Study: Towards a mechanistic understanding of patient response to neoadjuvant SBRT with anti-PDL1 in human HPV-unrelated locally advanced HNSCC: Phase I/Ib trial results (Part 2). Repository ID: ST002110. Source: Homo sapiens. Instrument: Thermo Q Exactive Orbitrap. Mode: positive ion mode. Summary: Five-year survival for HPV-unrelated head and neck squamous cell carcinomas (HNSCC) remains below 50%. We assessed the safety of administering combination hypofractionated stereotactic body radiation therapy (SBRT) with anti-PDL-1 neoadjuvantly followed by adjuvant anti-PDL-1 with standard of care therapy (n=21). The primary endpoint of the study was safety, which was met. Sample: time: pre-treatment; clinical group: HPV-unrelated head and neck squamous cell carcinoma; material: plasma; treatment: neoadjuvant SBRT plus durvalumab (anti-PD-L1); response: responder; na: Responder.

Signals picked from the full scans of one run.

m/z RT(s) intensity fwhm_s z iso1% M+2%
437.972 53 2.2e6 3 1 38 6
182.081 53 2.1e6 2 1 8 -
441.978 53 2.0e6 3 - - -
440.980 53 1.6e6 3 - - -
157.013 53 1.3e6 3 1 8 -
293.097 53 8.3e5 5 1 10 -
111.008 53 7.7e5 2 - - -
428.977 53 7.1e5 3 1 21 9
795.850 53 7.1e5 2 1 23 -
409.019 53 7.0e5 3 1 16 -
442.975 53 5.5e5 3 1 22 13
136.076 53 7.2e5 6 1 9 -
290.978 53 1.1e6 10 1 6 -
289.980 53 7.6e5 11 - - -
153.998 57 5.0e5 13 - - -
242.982 57 1.4e6 20 - - -
745.871 57 1.2e6 12 1 20 -
140.986 57 1.1e6 8 - - -
125.107 58 5.3e5 5 1 7 -
133.105 58 4.6e5 11 - - -
132.102 61 7.6e6 12 - - -
80.049 65 3.1e6 25 - - -
139.988 66 2.0e6 28 1 4 39
175.955 66 5.0e5 25 - - -
102.091 67 1.7e6 24 - - -
85.076 67 5.4e5 37 - - -
185.983 71 2.1e6 30 - - -
82.065 71 1.2e6 24 - - -
184.985 71 1.1e6 29 - - -
100.011 73 1.9e6 35 - - -
99.512 73 1.0e6 35 1 12 7
98.512 73 8.4e5 33 - - -
224.076 73 5.0e5 15 - - -
182.985 74 9.1e5 29 - - -
154.990 74 1.4e6 31 - - -
140.986 74 1.3e6 23 - - -
143.040 74 7.0e5 30 - - -
116.962 74 6.1e5 34 - - -
115.964 74 4.7e5 36 - - -
113.964 76 8.1e5 32 - - -
